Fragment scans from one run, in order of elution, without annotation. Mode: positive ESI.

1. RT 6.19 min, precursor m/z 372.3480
283.263 100.0, 284.263 48.6, 310.310 46.7, 372.353 39.8, 354.265 29.3, 130.051 23.5, 95.082 23.2, 148.062 21.4, 193.007 21.0, 149.053 13.8, 131.051 12.7

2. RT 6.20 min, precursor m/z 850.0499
808.014 100.0, 850.052 69.0, 809.020 29.3, 810.015 19.5, 211.143 16.8, 807.864 16.6, 543.944 15.8, 675.971 15.5, 270.143 14.6, 160.126 13.8, 231.077 13.5, 308.196 13.3, 312.146 12.4, 544.214 12.4, 328.975 11.8, 560.712 11.7, 716.743 11.7, 846.372 11.7

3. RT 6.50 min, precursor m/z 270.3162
270.316 100.0, 270.270 16.4, 270.184 6.4

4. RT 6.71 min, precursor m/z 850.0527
807.999 100.0, 675.982 55.8, 129.098 41.3, 808.997 30.1, 200.132 28.2, 807.898 27.9, 470.280 26.4, 347.105 25.3, 811.492 25.3, 676.984 24.5, 232.918 24.2, 231.080 23.0, 259.185 22.7, 655.983 22.7, 312.230 21.2, 439.259 21.2, 441.251 20.8, 307.981 20.1

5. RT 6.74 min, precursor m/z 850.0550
808.004 100.0, 850.054 46.6, 675.985 24.5, 809.005 17.7, 807.930 12.5, 543.962 11.7, 187.105 11.3, 509.451 11.0, 346.092 9.6, 227.919 9.4, 276.971 8.6, 216.097 8.5, 668.336 8.0, 346.113 7.9, 402.925 7.9, 637.971 7.7, 794.166 7.7, 245.146 7.4

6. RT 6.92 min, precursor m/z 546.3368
487.296 100.0, 375.172 64.0, 431.232 35.9, 263.048 26.0, 488.292 25.2, 376.172 19.8, 319.111 18.0, 320.118 14.2, 375.122 12.6, 264.049 11.2, 432.226 10.8, 262.839 5.1, 509.283 4.6, 322.065 4.4

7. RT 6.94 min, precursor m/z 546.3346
487.297 100.0, 375.174 66.7, 263.046 50.5, 431.240 41.5, 319.100 29.0, 488.299 23.0, 376.175 20.3, 487.250 19.7, 489.296 16.8, 319.055 14.2, 264.057 11.0, 487.211 10.3, 215.134 7.7, 376.144 7.7, 343.238 7.0, 431.186 6.1, 317.054 5.8, 431.975 5.5

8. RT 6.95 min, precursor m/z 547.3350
375.169 100.0, 263.046 69.7, 487.307 56.8, 319.109 43.2, 487.279 38.3, 431.232 34.0, 509.298 25.7, 342.149 14.9, 264.048 14.3, 197.133 14.0, 376.175 12.2, 489.306 10.2, 320.111 10.0, 488.315 10.0, 502.503 10.0, 432.240 9.6, 355.126 9.4, 377.157 8.6

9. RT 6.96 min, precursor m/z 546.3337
487.307 100.0, 431.240 44.3, 319.113 34.0, 375.183 33.8, 263.044 30.9, 375.156 24.0, 488.298 23.2, 264.063 22.2, 376.156 18.0, 431.200 17.0, 440.983 13.7, 155.098 12.9, 431.070 12.6, 488.332 12.1, 320.078 11.3, 360.145 10.8, 433.236 10.6, 505.314 10.6

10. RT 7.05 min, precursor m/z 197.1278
197.130 100.0, 98.052 10.7

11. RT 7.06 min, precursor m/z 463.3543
225.046 100.0, 298.087 61.5, 152.063 53.9, 372.102 53.9, 251.969 51.9, 355.075 51.0, 405.219 50.0, 233.127 47.1, 299.064 47.1, 197.049 42.3, 223.062 41.4, 209.010 38.5, 297.086 38.5, 373.088 36.6, 227.024 35.6, 395.058 34.6, 151.088 30.8, 207.017 30.8

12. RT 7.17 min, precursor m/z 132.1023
132.104 100.0, 86.098 52.4, 87.101 9.1

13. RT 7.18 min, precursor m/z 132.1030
132.101 100.0, 86.093 49.1

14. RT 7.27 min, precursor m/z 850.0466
807.993 100.0, 807.903 40.2, 850.048 25.7, 285.235 18.5, 189.098 18.2, 234.967 18.0, 662.915 17.2, 299.923 16.9, 389.129 16.7, 229.127 16.4, 176.068 15.1, 318.985 14.8, 732.279 14.6, 808.987 14.6, 347.953 13.5, 722.312 13.2, 523.946 13.0, 236.959 12.7

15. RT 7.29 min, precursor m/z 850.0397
808.008 100.0, 850.048 59.2, 809.000 38.0, 563.947 18.2, 523.972 17.7, 287.144 17.0, 248.909 15.2, 807.903 15.2, 705.936 14.7, 357.944 14.4, 675.993 14.4, 428.305 13.9, 807.331 13.2, 197.071 12.9, 790.002 12.9, 655.949 12.4, 808.899 12.2, 227.921 11.6

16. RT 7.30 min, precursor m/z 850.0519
808.002 100.0, 850.057 33.3, 675.983 29.0, 809.003 22.9, 807.941 16.7, 451.983 16.1, 486.265 15.2, 463.216 13.8, 809.042 13.8, 360.930 11.3, 495.977 10.9, 456.700 10.6, 411.940 9.5, 465.282 9.5, 237.980 9.1, 500.999 8.4, 248.918 8.1, 814.199 8.1

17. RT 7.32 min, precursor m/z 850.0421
808.000 100.0, 809.008 22.4, 523.950 16.2, 451.952 13.6, 302.114 12.9, 230.923 11.9, 810.046 11.9, 431.961 11.5, 194.001 11.1, 337.957 11.1, 575.005 10.9, 675.991 10.5, 321.950 10.1, 297.930 9.9, 543.958 9.7, 230.111 9.6, 255.906 9.2, 346.104 8.4

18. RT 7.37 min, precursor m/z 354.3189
331.300 100.0, 332.310 46.1, 354.324 38.5, 313.289 31.2, 147.116 28.4, 93.035 25.5, 351.318 25.0, 153.155 20.7, 142.945 19.7, 275.239 16.3, 349.304 14.9, 143.059 8.7, 335.904 5.3

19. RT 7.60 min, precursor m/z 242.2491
242.252 100.0, 133.110 20.9, 225.124 15.8, 132.101 15.2

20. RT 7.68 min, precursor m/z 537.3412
537.341 100.0, 270.319 18.5, 229.043 16.5, 207.025 15.9, 195.175 14.9, 349.246 13.4, 164.934 13.1, 327.277 13.1, 334.098 10.5, 211.073 10.0, 350.963 9.5, 120.991 8.7, 229.069 8.2, 229.139 7.7, 328.224 7.7, 211.095 7.5, 266.803 6.7, 518.380 5.7

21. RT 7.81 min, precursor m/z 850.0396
808.008 100.0, 675.997 36.2, 247.946 23.0, 175.994 19.9, 381.285 17.8, 308.059 16.9, 285.136 16.0, 288.010 16.0, 351.210 16.0, 808.924 15.0, 807.766 14.4, 245.921 14.1, 329.968 14.1, 359.950 13.8, 808.989 13.8, 583.880 13.5, 320.932 13.2, 563.990 13.2

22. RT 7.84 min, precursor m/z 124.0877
124.090 100.0, 123.962 14.5

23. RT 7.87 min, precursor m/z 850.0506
808.001 100.0, 675.977 21.1, 808.995 17.7, 563.970 15.4, 523.953 14.1, 299.936 12.9, 284.092 12.0, 808.945 11.4, 246.931 10.6, 807.904 10.6, 453.286 10.1, 489.284 9.5, 297.927 9.3, 564.811 9.1, 263.945 8.9, 248.938 8.7, 471.960 8.6, 523.896 8.6

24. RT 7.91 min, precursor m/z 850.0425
807.994 100.0, 808.020 87.5, 809.009 44.7, 563.970 35.4, 675.952 26.1, 676.007 24.3, 175.989 21.8, 319.929 20.0, 462.941 18.6, 695.984 17.9, 230.906 16.8, 323.065 16.4, 363.934 15.7, 511.029 15.4, 245.932 15.0, 297.934 14.6, 359.937 14.6, 441.008 14.6

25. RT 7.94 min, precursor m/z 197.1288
197.132 100.0, 84.901 22.8, 153.063 10.6

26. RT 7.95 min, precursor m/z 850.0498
808.001 100.0, 809.003 21.5, 810.017 15.9, 675.972 11.5, 248.903 10.9, 808.920 10.6, 247.912 9.1, 623.081 9.1, 809.847 8.9, 451.920 8.6, 543.958 8.5, 442.733 8.3, 545.968 8.1, 227.158 8.0, 411.912 8.0, 475.971 8.0, 254.977 7.8, 673.376 7.6

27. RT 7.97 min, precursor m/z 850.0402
808.000 100.0, 850.051 45.6, 809.008 19.7, 471.965 17.2, 256.269 16.0, 227.909 14.0, 415.290 14.0, 393.218 12.2, 675.970 12.2, 192.812 12.0, 299.921 11.7, 341.937 11.5, 452.739 11.2, 78.931 11.0, 248.882 11.0, 319.925 10.7, 217.903 10.5, 248.921 10.2

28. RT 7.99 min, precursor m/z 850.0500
807.999 100.0, 299.925 30.0, 809.005 24.3, 248.898 13.7, 451.944 13.3, 676.000 12.9, 400.008 12.5, 236.959 11.8, 182.971 11.4, 676.959 11.4, 807.872 11.2, 493.189 10.7, 228.915 9.7, 231.072 9.7, 583.979 9.4, 328.956 9.2, 372.288 7.9, 317.907 7.5

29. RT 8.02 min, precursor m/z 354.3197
331.306 100.0, 354.319 93.6, 332.299 22.7, 111.115 16.2, 296.305 16.2, 313.294 15.4, 253.280 14.6, 131.096 12.3, 350.314 10.4, 331.692 9.5, 299.095 9.0, 305.827 8.4, 290.011 7.8, 295.285 7.6, 351.832 7.3

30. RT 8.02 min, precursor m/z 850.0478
808.000 100.0, 850.052 27.1, 92.035 20.3, 809.004 17.8, 655.977 17.3, 675.476 16.8, 807.844 16.8, 290.935 13.8, 676.991 13.8, 543.971 13.5, 543.197 13.0, 306.027 12.8, 431.956 12.3, 324.893 11.8, 304.924 11.3, 412.296 10.8, 675.950 10.8, 267.015 10.5

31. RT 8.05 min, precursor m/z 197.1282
197.128 100.0, 91.054 21.5

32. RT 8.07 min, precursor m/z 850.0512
807.993 100.0, 675.978 33.5, 808.994 22.1, 807.905 19.9, 809.045 17.9, 563.951 15.3, 320.919 13.9, 233.979 13.0, 228.898 11.8, 245.942 11.4, 809.993 11.4, 175.143 11.2, 317.930 10.4, 583.910 10.4, 342.912 10.2, 358.203 9.8, 657.955 9.8, 640.067 9.4

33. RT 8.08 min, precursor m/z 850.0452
807.998 100.0, 850.041 53.1, 809.007 25.2, 675.970 16.4, 221.950 12.2, 676.983 11.5, 563.971 10.8, 241.080 9.4, 635.732 9.4, 369.178 9.3, 162.965 9.1, 543.970 8.9, 256.929 8.7, 381.305 8.6, 417.141 8.6, 563.042 8.4, 245.937 8.0, 452.935 8.0

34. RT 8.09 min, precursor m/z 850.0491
808.005 100.0, 807.855 17.1, 642.438 14.9, 527.660 11.2, 471.967 10.6, 656.968 10.2, 675.975 9.9, 340.933 8.9, 563.987 8.9, 574.022 8.9, 810.402 8.9, 814.795 8.6, 583.971 8.2, 809.000 8.2, 357.957 7.6, 359.947 7.6, 675.874 7.6, 693.934 7.6

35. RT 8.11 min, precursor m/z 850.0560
808.005 100.0, 850.062 23.7, 655.980 12.5, 393.237 9.6, 810.010 9.2, 809.958 9.0, 417.146 8.4, 592.039 8.1, 675.950 8.1, 808.962 8.1, 541.954 8.0, 431.939 7.5, 491.335 7.0, 341.938 6.6, 316.059 6.4, 477.930 6.4, 359.963 6.1, 583.944 6.1

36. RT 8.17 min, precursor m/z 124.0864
124.087 100.0, 123.094 15.6, 124.040 4.6

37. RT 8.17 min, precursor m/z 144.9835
121.965 100.0, 144.981 19.2

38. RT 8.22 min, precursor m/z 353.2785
353.279 100.0, 222.054 17.9, 351.257 17.4, 123.081 16.6, 205.957 16.4, 147.081 13.2, 313.301 12.9, 350.287 12.1, 351.222 12.1, 117.073 11.1, 337.316 10.8, 331.300 10.6, 351.107 6.3, 351.183 6.1, 256.733 5.3

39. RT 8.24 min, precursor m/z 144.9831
121.964 100.0, 144.984 43.9

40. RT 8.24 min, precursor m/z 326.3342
285.280 100.0, 256.256 48.7, 286.282 37.0, 304.289 30.2, 114.142 27.2, 95.082 26.4, 194.966 21.1, 196.178 20.4, 244.132 18.9, 90.067 15.8, 324.327 15.5, 324.181 15.1, 324.295 14.0, 303.292 13.6, 279.912 12.1, 297.181 12.1, 256.825 7.9, 288.150 5.3

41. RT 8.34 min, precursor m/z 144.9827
144.986 100.0, 121.965 44.6

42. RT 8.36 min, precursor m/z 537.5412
282.281 100.0, 299.302 43.2, 283.288 28.7, 281.282 24.0, 283.263 13.4, 464.709 10.4, 528.888 8.6, 281.246 8.5, 300.299 8.3, 282.229 7.8, 282.062 7.5, 503.505 7.0, 472.831 6.5, 242.851 6.2, 520.524 5.9, 267.104 5.7, 310.300 5.5, 284.758 4.2

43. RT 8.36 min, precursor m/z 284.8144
231.212 100.0, 260.943 85.0, 261.900 68.3

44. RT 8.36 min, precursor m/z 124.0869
124.087 100.0, 124.046 10.7, 123.085 10.1, 124.562 4.3

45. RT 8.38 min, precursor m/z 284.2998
233.898 100.0, 206.203 82.0, 191.131 40.0

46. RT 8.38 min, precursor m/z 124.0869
124.085 100.0, 124.019 15.9, 123.091 13.6

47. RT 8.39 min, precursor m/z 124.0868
124.088 100.0, 124.046 20.0, 123.091 13.2, 124.289 8.3, 124.508 7.8, 124.176 4.9, 123.392 4.1

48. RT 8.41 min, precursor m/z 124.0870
124.087 100.0, 123.098 13.6, 124.061 11.5, 123.965 8.4, 124.040 5.1

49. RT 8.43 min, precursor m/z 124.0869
124.086 100.0, 123.091 15.9, 123.961 8.8, 123.067 2.8

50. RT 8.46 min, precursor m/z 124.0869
124.088 100.0, 124.061 24.8, 124.037 9.9

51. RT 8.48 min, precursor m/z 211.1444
211.145 100.0, 183.139 14.6

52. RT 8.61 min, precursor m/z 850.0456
808.001 100.0, 850.046 58.2, 809.027 23.0, 248.913 11.8, 217.063 11.2, 236.960 10.8, 385.247 10.5, 675.936 10.2, 359.892 9.9, 676.988 9.9, 352.801 9.5, 243.945 9.0, 319.903 8.9, 353.288 8.7, 310.910 8.6, 411.955 8.2, 807.858 8.2, 268.824 7.9

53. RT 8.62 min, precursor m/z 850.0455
807.996 100.0, 809.009 32.6, 850.044 29.2, 543.950 12.9, 285.239 10.8, 676.005 10.4, 359.914 9.1, 161.006 8.6, 576.950 8.6, 807.336 8.6, 515.963 8.2, 765.972 8.2, 488.722 7.9, 175.990 7.7, 429.115 7.5, 237.946 7.2, 807.849 7.2, 304.704 7.1

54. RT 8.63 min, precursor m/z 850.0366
807.997 100.0, 808.993 18.5, 319.933 14.5, 675.982 10.5, 336.932 9.6, 471.962 9.1, 523.977 8.1, 846.588 8.1, 337.914 7.9, 299.236 7.6, 685.418 7.4, 248.911 7.2, 416.928 6.7, 538.493 6.7, 278.952 6.5, 374.793 6.5, 563.942 6.5, 246.922 6.3

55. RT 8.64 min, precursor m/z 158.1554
158.153 100.0, 158.061 14.7, 157.120 13.0, 157.138 11.1

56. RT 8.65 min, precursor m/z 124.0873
124.088 100.0, 82.068 3.0

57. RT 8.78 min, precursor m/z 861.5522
415.173 100.0, 471.238 67.5, 527.300 66.8, 749.424 41.9, 693.364 35.4, 750.447 32.6, 694.372 30.2, 731.417 25.8, 675.347 24.6, 637.319 22.5, 528.296 22.2, 163.112 20.2, 638.290 15.7, 619.285 12.4, 365.203 12.1, 581.236 11.6, 563.239 10.9, 472.223 10.5

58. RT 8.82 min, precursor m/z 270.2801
270.281 100.0, 211.123 4.9

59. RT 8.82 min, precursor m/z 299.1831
297.273 100.0, 156.164 82.8, 263.237 79.3, 256.288 74.2, 257.163 60.4

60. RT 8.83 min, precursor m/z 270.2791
251.136 100.0, 253.238 98.0, 158.102 70.0

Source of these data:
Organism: Staphylococcus epidermidis
MS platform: maXis
Study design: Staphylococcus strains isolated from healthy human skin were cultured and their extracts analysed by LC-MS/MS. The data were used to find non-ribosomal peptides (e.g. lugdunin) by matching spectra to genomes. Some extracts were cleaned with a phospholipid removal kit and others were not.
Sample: medium: Tryptic Soy Broth; setting: healthy human skin isolate; extract: methanol; material: bacterial culture supernatant extract
Title: Staphylococcus healthy skin isolates
Repository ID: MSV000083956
